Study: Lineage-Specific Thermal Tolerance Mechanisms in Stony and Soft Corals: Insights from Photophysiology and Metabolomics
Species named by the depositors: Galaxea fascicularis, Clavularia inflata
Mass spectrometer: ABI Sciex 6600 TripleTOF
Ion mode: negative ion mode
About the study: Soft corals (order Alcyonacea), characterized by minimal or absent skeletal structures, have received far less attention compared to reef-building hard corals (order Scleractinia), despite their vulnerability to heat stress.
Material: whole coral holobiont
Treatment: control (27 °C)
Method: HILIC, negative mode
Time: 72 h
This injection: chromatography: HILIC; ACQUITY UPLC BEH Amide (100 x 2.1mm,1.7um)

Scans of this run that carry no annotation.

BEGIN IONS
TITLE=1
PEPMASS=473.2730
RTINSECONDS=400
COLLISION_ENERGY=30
127.051 8
131.047 23
145.102 14
223.107 7
412.231 9
429.226 15
429.249 6
443.260 52
473.271 100
END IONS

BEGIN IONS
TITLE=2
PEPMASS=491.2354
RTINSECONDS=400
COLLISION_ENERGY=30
186.038 100
231.097 36
END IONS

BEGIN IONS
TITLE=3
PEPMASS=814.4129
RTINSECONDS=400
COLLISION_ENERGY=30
770.362 33
784.408 100
END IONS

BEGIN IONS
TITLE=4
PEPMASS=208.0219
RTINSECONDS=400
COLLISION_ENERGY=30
61.988 100
END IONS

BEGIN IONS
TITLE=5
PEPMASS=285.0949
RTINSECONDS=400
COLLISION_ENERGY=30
140.025 100
164.020 54
198.947 60
END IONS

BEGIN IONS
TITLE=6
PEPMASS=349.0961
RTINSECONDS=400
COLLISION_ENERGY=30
248.979 100
END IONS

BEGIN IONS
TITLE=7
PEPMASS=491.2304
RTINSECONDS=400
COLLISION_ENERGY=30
59.013 21
142.049 6
186.039 100
231.091 10
231.106 33
473.170 24
END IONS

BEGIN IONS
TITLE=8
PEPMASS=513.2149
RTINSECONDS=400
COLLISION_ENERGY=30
128.034 19
186.039 51
216.129 31
253.081 27
395.075 100
469.253 18
END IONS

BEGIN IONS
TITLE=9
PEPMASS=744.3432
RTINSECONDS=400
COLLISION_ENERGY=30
744.354 100
744.404 13
744.440 6
END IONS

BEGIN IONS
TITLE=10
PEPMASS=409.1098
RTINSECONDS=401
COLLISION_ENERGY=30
59.015 100
268.028 36
END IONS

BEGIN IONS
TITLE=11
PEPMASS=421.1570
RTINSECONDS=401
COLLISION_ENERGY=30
59.014 10
96.005 78
152.989 6
153.066 39
179.043 100
200.063 13
299.083 39
421.153 37
END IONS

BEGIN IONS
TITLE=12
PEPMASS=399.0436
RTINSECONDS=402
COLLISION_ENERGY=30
61.989 20
78.956 11
78.966 9
171.006 100
END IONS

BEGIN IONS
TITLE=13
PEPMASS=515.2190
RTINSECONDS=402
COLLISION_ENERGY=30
59.013 17
113.034 30
126.022 38
127.051 32
145.061 14
238.085 26
241.095 17
497.214 100
497.275 12
498.182 31
END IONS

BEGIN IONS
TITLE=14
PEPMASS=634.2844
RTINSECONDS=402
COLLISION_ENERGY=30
486.264 8
570.300 10
570.334 7
634.294 100
END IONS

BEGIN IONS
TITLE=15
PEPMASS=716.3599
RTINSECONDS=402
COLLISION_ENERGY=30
141.010 9
684.290 20
716.362 100
END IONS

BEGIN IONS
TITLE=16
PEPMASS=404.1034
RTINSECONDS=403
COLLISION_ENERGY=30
61.990 100
99.831 6
100.077 7
END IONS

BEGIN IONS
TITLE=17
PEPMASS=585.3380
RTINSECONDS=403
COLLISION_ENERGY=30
59.014 3
265.151 4
440.215 4
541.261 4
567.285 6
567.317 8
585.332 100
END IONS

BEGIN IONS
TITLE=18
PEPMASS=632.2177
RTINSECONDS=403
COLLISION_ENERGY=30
61.989 100
164.033 5
588.304 17
614.303 35
632.219 71
END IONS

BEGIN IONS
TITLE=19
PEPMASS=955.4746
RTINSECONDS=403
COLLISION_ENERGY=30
59.014 16
938.449 100
END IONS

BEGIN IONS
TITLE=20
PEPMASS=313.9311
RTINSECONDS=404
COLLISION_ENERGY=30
61.989 100
273.909 7
END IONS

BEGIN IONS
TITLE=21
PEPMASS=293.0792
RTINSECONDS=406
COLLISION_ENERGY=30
128.035 47
164.039 54
167.083 47
185.091 22
214.920 31
220.151 24
221.153 100
232.922 44
232.933 22
274.870 16
END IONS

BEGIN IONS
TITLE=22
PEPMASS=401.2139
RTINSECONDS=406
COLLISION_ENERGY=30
59.014 46
116.068 41
128.036 100
241.072 29
242.119 22
274.961 16
284.124 31
284.137 47
312.899 17
359.195 45
END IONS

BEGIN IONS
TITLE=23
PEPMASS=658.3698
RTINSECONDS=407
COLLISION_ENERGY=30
141.016 8
395.199 6
526.304 17
570.314 9
598.139 7
614.299 10
614.346 44
614.753 7
640.326 26
658.376 100
END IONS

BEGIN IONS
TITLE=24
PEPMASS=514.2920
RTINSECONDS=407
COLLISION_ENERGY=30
61.988 8
141.015 3
145.099 3
202.116 8
257.155 10
273.157 1
422.223 2
426.240 2
514.294 100
END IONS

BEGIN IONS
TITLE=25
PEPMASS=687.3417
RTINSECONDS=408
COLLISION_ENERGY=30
567.151 33
655.315 14
669.342 100
END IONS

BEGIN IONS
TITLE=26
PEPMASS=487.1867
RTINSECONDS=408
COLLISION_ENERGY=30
130.064 36
225.050 48
226.084 27
242.079 25
244.094 25
244.107 32
339.084 33
443.263 38
470.159 49
487.191 100
END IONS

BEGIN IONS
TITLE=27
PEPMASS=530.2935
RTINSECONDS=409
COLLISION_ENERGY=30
253.079 12
265.149 24
486.265 40
530.298 100
END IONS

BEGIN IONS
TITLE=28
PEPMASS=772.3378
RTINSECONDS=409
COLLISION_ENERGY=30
451.219 2
736.316 4
754.328 43
772.340 100
END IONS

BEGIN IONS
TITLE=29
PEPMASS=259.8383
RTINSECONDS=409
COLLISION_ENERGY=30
99.924 5
179.884 100
END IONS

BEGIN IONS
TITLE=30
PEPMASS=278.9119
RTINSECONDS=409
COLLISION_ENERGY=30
96.958 52
116.932 100
138.942 47
146.922 16
END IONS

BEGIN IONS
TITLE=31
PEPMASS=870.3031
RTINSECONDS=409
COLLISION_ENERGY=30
772.340 100
END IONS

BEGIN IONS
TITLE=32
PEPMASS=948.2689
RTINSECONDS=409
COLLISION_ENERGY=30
174.936 32
772.347 100
832.305 20
END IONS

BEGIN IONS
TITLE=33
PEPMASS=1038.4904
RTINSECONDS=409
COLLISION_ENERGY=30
842.600 100
END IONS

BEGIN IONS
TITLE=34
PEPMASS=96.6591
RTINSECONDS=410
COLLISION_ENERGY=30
79.959 100
END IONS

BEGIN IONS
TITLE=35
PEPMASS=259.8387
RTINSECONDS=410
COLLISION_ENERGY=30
179.884 100
END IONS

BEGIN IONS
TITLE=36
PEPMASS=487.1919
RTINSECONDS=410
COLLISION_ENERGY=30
59.016 15
96.960 57
145.068 23
225.045 19
226.094 19
241.092 30
242.079 40
356.119 12
469.175 42
487.188 100
END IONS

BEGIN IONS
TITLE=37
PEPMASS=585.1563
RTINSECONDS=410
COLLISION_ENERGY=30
96.960 100
487.187 17
END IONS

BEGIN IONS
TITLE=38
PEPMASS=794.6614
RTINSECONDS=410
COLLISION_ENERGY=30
500.745 26
598.722 100
598.750 46
696.694 46
END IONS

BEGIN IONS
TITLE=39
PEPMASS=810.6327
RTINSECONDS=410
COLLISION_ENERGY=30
614.667 15
614.700 100
614.727 17
614.759 15
712.632 27
712.657 41
712.674 79
END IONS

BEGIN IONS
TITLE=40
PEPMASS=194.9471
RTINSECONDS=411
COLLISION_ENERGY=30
79.958 4
96.961 100
END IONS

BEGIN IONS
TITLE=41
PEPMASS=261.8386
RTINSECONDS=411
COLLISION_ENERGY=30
96.959 13
99.926 12
179.881 60
181.880 100
END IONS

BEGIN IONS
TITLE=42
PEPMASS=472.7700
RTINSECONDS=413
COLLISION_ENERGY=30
96.968 30
238.897 38
265.143 40
374.802 59
374.820 100
412.758 37
END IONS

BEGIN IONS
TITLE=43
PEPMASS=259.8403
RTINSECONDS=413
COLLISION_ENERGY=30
179.889 100
END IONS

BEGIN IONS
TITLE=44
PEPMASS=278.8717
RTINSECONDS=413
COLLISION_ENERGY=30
78.960 5
198.953 5
260.863 100
END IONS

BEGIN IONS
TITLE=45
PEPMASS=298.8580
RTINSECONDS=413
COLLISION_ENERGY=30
78.956 5
78.959 10
96.960 24
280.846 100
280.859 82
298.858 14
END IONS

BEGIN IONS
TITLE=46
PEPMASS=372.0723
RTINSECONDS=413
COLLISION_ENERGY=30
96.959 100
END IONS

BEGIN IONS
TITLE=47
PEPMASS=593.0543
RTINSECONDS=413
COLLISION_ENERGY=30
238.892 6
239.061 6
314.099 27
346.071 91
380.050 29
495.079 100
495.109 25
END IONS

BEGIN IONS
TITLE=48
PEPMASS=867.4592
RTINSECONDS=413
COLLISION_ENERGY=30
867.466 100
END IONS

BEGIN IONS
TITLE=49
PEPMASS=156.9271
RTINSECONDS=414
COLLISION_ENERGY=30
59.015 100
76.969 6
116.950 15
END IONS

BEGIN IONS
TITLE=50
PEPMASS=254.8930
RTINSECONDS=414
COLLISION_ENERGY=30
96.954 26
96.963 37
98.952 30
98.971 8
150.946 37
156.925 100
156.935 86
174.939 60
END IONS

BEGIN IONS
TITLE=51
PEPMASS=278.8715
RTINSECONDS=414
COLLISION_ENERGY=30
198.958 4
260.861 100
END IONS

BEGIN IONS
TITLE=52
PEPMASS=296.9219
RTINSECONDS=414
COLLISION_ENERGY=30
96.961 100
98.964 10
174.938 27
198.953 9
END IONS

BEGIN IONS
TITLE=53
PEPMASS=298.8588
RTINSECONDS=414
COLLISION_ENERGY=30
280.851 100
298.857 7
END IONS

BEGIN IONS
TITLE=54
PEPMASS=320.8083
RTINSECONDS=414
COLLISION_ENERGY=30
158.924 8
260.861 100
END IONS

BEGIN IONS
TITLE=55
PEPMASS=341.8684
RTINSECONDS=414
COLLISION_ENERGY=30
261.902 22
280.846 84
280.865 14
298.853 61
323.853 22
341.867 100
END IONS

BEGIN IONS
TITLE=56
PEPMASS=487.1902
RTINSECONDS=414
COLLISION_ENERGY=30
241.094 35
258.116 18
372.161 22
415.235 15
487.184 100
END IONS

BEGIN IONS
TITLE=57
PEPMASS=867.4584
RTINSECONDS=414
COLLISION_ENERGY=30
867.431 14
867.460 100
END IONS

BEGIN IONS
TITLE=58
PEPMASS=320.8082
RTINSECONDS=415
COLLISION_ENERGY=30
158.928 5
260.862 100
END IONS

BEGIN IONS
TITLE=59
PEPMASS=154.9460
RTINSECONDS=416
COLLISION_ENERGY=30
59.015 100
76.972 6
136.936 15
END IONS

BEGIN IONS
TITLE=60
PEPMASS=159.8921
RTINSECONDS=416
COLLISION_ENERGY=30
59.014 100
END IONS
